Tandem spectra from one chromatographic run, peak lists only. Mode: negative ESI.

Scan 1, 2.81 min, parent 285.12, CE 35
big peaks [50-100%]: [180.35; 216.34; 244.38; 264.40]
mid-size peaks [10-50%]: [116.26; 132.36; 136.32; 154.11; 156.36; 160.36; 178.45; 182.19; 188.24; 192.23; 198.21; 200.30; 202.45; 204.22; 220.39; 222.52; 224.47; 240.15; 240.84; 266.40]
small peaks [0-10%]: [128.14; 201.10; 208.22; 221.26; 246.30; 265.71; 282.87]

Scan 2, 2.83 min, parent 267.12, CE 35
big peaks [50-100%]: [160.42; 182.55; 238.97; 246.34]
mid-size peaks [10-50%]: [116.37; 118.34; 124.56; 150.59; 162.56; 164.30; 178.35; 198.36; 202.21; 206.36; 216.44; 226.42; 248.49]
small peaks [0-10%]: [221.27; 228.24]

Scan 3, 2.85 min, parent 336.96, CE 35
big peaks [50-100%]: [232.39; 316.44]
mid-size peaks [10-50%]: [172.14; 192.39; 204.34; 212.55; 248.31; 252.42; 272.70; 276.47; 317.14; 318.25]
small peaks [0-10%]: [116.28; 118.29; 119.38; 120.13; 166.54; 183.84; 188.51; 198.86; 202.20; 210.16; 214.99; 218.06; 224.16; 230.51; 238.47; 253.80; 254.19; 256.32; 256.86; 270.15; 288.12; 296.25; 296.62; 308.30]

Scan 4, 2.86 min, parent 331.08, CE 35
big peaks [50-100%]: [234.31; 310.46]
mid-size peaks [10-50%]: [198.28; 216.15; 246.48; 270.40; 290.34; 302.25; 312.38]
small peaks [0-10%]: [116.31; 146.48; 164.22; 176.45; 182.06; 182.76; 186.69; 196.32; 206.58; 214.56; 222.29; 226.25; 230.18; 240.22; 250.65; 262.14; 284.80; 286.87; 292.33; 302.85; 311.88]

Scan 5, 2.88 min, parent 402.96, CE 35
big peaks [50-100%]: [278.31; 298.34; 318.48; 322.43; 342.44; 362.55; 382.40]
mid-size peaks [10-50%]: [132.42; 214.44; 224.56; 230.17; 234.24; 238.32; 250.33; 254.34; 258.40; 266.57; 282.21; 294.33; 302.56; 314.39; 316.22; 334.24; 338.22; 338.74; 343.64; 344.55; 374.42; 384.42]
small peaks [0-10%]: [160.10; 228.12; 310.34; 317.80; 336.33; 358.40; 366.48]

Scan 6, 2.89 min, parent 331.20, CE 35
big peaks [50-100%]: [310.46]
mid-size peaks [10-50%]: [124.20; 172.23; 198.56; 206.30; 206.74; 216.20; 216.67; 222.30; 226.32; 234.28; 246.31; 250.31; 270.19; 282.33; 286.48; 290.34; 312.32; 331.27]
small peaks [0-10%]: [154.13; 156.14; 162.39; 166.11; 178.25; 178.98; 180.15; 194.19; 202.52; 224.43; 232.20; 235.20; 252.56; 266.21; 284.88; 294.25; 315.33]

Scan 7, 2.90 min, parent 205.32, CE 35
big peaks [50-100%]: [164.47]
mid-size peaks [10-50%]: [116.34; 120.36; 136.32; 140.29; 144.26; 176.42; 184.42; 205.48]
small peaks [0-10%]: [105.43; 134.29; 145.14; 158.13; 160.36; 160.95; 165.41]

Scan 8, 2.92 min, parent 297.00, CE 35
big peaks [50-100%]: [168.45; 212.65; 232.37; 256.30; 276.31]
mid-size peaks [10-50%]: [112.14; 128.28; 148.32; 164.42; 172.21; 182.47; 188.22; 192.57; 194.28; 214.32; 234.12; 248.10; 252.57; 278.19]
small peaks [0-10%]: [190.34; 208.24; 228.32; 257.08]

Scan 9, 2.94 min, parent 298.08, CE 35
big peaks [50-100%]: [124.18; 237.30]
mid-size peaks [10-50%]: [142.22; 148.13; 157.39; 181.58; 188.46; 209.43; 232.08; 233.04; 233.41; 257.31; 277.53]

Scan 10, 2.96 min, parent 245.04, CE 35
big peaks [50-100%]: [180.27; 204.46; 216.63]
mid-size peaks [10-50%]: [119.88; 128.34; 162.54; 178.37; 180.96; 184.38; 196.66; 198.48; 224.39]
small peaks [0-10%]: [138.59; 149.97; 160.39; 161.10; 187.34; 194.43; 205.30; 226.47; 245.26]

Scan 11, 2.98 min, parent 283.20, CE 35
big peaks [50-100%]: [222.38; 242.42; 262.39]
mid-size peaks [10-50%]: [130.09; 138.84; 158.44; 166.30; 168.20; 170.19; 178.19; 180.23; 194.40; 196.57; 198.42; 214.31; 216.38; 218.41; 236.35; 238.46; 254.37; 264.63]
small peaks [0-10%]: [170.97; 185.09; 192.24; 202.08; 234.07; 243.26; 263.22; 264.00]

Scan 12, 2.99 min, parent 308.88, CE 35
big peaks [50-100%]: [135.27; 204.29]
mid-size peaks [10-50%]: [136.22; 176.33; 208.56; 224.36; 244.20; 248.37; 268.38; 280.53; 288.47]
small peaks [0-10%]: [133.92; 138.36; 162.02; 170.13; 184.21; 194.10; 205.13; 216.18; 220.41; 226.80; 228.29; 232.16; 240.33; 242.32; 258.20; 260.44; 262.32; 264.01; 264.72; 269.11; 289.94]

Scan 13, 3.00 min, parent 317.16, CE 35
big peaks [50-100%]: [212.26; 214.43; 232.34; 252.45; 256.51; 270.50; 272.83; 276.33; 296.24; 298.34; 317.52]
mid-size peaks [10-50%]: [142.50; 164.42; 168.24; 170.10; 172.26; 184.34; 204.43; 216.17; 218.40; 230.28; 236.27; 238.50; 256.03; 272.30; 288.40; 297.27]
small peaks [0-10%]: [133.02; 161.01; 192.85; 208.20; 213.78; 247.98; 269.31; 273.96]

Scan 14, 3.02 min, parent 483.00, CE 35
big peaks [50-100%]: [318.44; 338.42; 358.43]
mid-size peaks [10-50%]: [154.15; 204.23; 224.57; 244.43; 252.43; 298.37; 300.30; 308.52; 310.24; 312.23; 314.44; 316.55; 320.47; 332.58; 334.31; 336.38; 340.24; 342.38; 354.51; 356.39; 360.54; 371.01; 374.47; 376.53; 378.39; 382.44; 398.50; 402.39; 418.34; 422.38; 442.44; 462.41; 464.52]

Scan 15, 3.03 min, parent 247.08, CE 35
big peaks [50-100%]: [200.49]
mid-size peaks [10-50%]: [118.34; 174.34; 176.53; 177.60; 202.35; 206.24; 226.54; 228.35]
small peaks [0-10%]: [115.97; 142.24; 146.24; 162.07; 162.74; 178.10; 179.08; 180.33; 186.15; 198.48; 199.34; 201.10; 206.84; 218.30; 226.16]

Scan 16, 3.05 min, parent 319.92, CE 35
big peaks [50-100%]: [319.53]
mid-size peaks [10-50%]: [299.47]
small peaks [0-10%]: [132.43; 144.32; 146.22; 171.48; 179.44; 186.96; 195.60; 204.15; 215.25; 235.34; 251.46; 255.44; 257.57; 259.57; 278.95; 279.47; 301.56]

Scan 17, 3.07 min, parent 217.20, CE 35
big peaks [50-100%]: [128.19; 132.42; 152.20; 156.34; 176.42; 196.32]
mid-size peaks [10-50%]: [104.19; 110.38; 112.34; 148.33; 152.86; 166.44; 170.55; 186.35; 197.59; 198.36; 217.46]
small peaks [0-10%]: [168.16; 189.22]

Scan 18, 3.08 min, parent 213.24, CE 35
big peaks [50-100%]: [192.27; 213.08]
mid-size peaks [10-50%]: [172.22; 197.11; 197.44]

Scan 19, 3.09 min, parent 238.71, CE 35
big peaks [50-100%]: [238.37]
small peaks [0-10%]: [108.46; 130.29; 134.37; 138.18; 150.32; 154.22; 162.29; 170.22; 174.61; 177.00; 178.43; 194.43; 198.48; 210.40; 218.45; 219.96]

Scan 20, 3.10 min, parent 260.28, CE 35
big peaks [50-100%]: [213.50]
small peaks [0-10%]: [155.38; 156.45; 260.40]

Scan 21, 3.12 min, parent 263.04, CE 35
big peaks [50-100%]: [242.53]
mid-size peaks [10-50%]: [152.04; 158.35; 182.67; 194.36; 197.83; 198.56; 205.44; 214.34; 222.22; 222.67; 234.62]
small peaks [0-10%]: [130.33; 136.53; 154.51; 156.40; 162.93; 172.49; 178.13; 199.25; 216.03; 217.15; 217.93; 218.44; 244.20]

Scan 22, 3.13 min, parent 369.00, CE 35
big peaks [50-100%]: [130.23; 244.35; 308.42; 328.39; 348.47]
mid-size peaks [10-50%]: [131.20; 194.29; 195.42; 198.58; 204.38; 214.28; 216.13; 220.37; 264.39; 284.62; 288.28; 300.37; 304.47; 320.36; 322.57; 324.39; 330.60; 340.39]
small peaks [0-10%]: [112.08; 178.83; 180.84; 218.79; 224.19; 226.23; 227.28; 236.27; 258.26; 260.17; 297.34]

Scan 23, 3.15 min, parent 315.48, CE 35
big peaks [50-100%]: [315.48]
mid-size peaks [10-50%]: [160.31; 186.47; 268.67; 312.44]
small peaks [0-10%]: [112.29; 138.83; 142.17; 144.34; 150.12; 190.27; 200.18; 210.22; 225.21; 231.79; 244.38; 249.25; 252.12; 254.16; 255.00; 269.38; 270.84; 275.43; 279.42; 281.97; 287.37; 295.37; 296.42; 297.15; 297.60; 299.72]

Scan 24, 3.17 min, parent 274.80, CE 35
big peaks [50-100%]: [254.37]
mid-size peaks [10-50%]: [120.22; 130.56; 156.72; 162.40; 166.30; 170.37; 182.85; 186.43; 190.36; 194.22; 206.42; 210.28; 214.39; 228.36; 230.28; 232.30; 234.35; 236.84; 246.24]
small peaks [0-10%]: [115.95; 126.05; 144.06; 233.13; 256.12; 256.72]

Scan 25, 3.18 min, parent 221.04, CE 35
big peaks [50-100%]: [154.36; 180.26]
mid-size peaks [10-50%]: [112.12; 136.11; 156.26; 157.17; 172.36; 174.48; 176.27; 177.10; 184.20; 192.35; 200.44]
small peaks [0-10%]: [132.26; 163.39; 164.51; 202.23]

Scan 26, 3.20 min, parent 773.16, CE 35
big peaks [50-100%]: [310.44; 332.37; 444.45; 502.43; 572.40; 632.87; 648.59]
mid-size peaks [10-50%]: [314.55; 348.57; 354.55; 366.39; 374.26; 379.37; 390.39; 400.37; 408.48; 409.68; 437.52; 462.62; 482.51; 494.49; 508.48; 512.66; 520.36; 522.51; 524.62; 528.67; 542.47; 544.42; 548.47; 555.45; 568.63; 588.53; 628.62; 732.86; 752.73]

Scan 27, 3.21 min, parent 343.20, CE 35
big peaks [50-100%]: [296.60; 302.39; 322.46]
mid-size peaks [10-50%]: [170.36; 183.08; 194.31; 208.29; 210.25; 228.46; 238.44; 254.35; 278.44; 282.34; 303.61; 324.48]
small peaks [0-10%]: [155.10; 182.43; 186.26; 230.13; 236.44; 258.26; 263.28; 274.26; 299.19; 306.32]

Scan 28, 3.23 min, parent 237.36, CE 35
big peaks [50-100%]: [152.32; 216.45; 237.51]
mid-size peaks [10-50%]: [104.22; 132.15; 176.31; 180.80; 192.30; 196.27; 208.35]
small peaks [0-10%]: [116.30; 134.49; 154.35; 168.22; 188.22]

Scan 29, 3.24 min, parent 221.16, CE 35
big peaks [50-100%]: [154.30; 176.30; 180.47; 200.75]
mid-size peaks [10-50%]: [112.25; 132.38; 136.34; 144.60; 154.98; 156.36; 160.49; 164.57; 174.10; 192.35; 221.49]
small peaks [0-10%]: [104.06; 172.26; 200.18]

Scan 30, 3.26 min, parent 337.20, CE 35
big peaks [50-100%]: [316.41]
mid-size peaks [10-50%]: [118.30; 154.44; 162.56; 204.43; 212.44; 214.23; 232.40; 256.28; 296.32; 318.40]
small peaks [0-10%]: [101.95; 163.38; 172.19; 184.48; 186.51; 189.12; 192.17; 194.18; 200.14; 208.17; 214.99; 222.18; 224.82; 228.74; 234.03; 248.77; 266.04; 272.35; 274.39; 276.54; 290.32; 292.56; 298.28; 308.25; 337.23]

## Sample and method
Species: Mus musculus
MS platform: ABI Sciex 5500 QTrap
Time: embryonic day 18.5
Method: EMS with IDA, negative mode, C18
Genotype: Gpx4 knockout
Material: embryonic eye lens
This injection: sample source: Eye lens tissue; chromatography: Reversed phase; Thermo Accucore C18 (100 x 4.6mm, 2um)
Project: Deficiency in glutathione peroxidase 4 (GPX4) results in abnormal lens development and newborn cataract
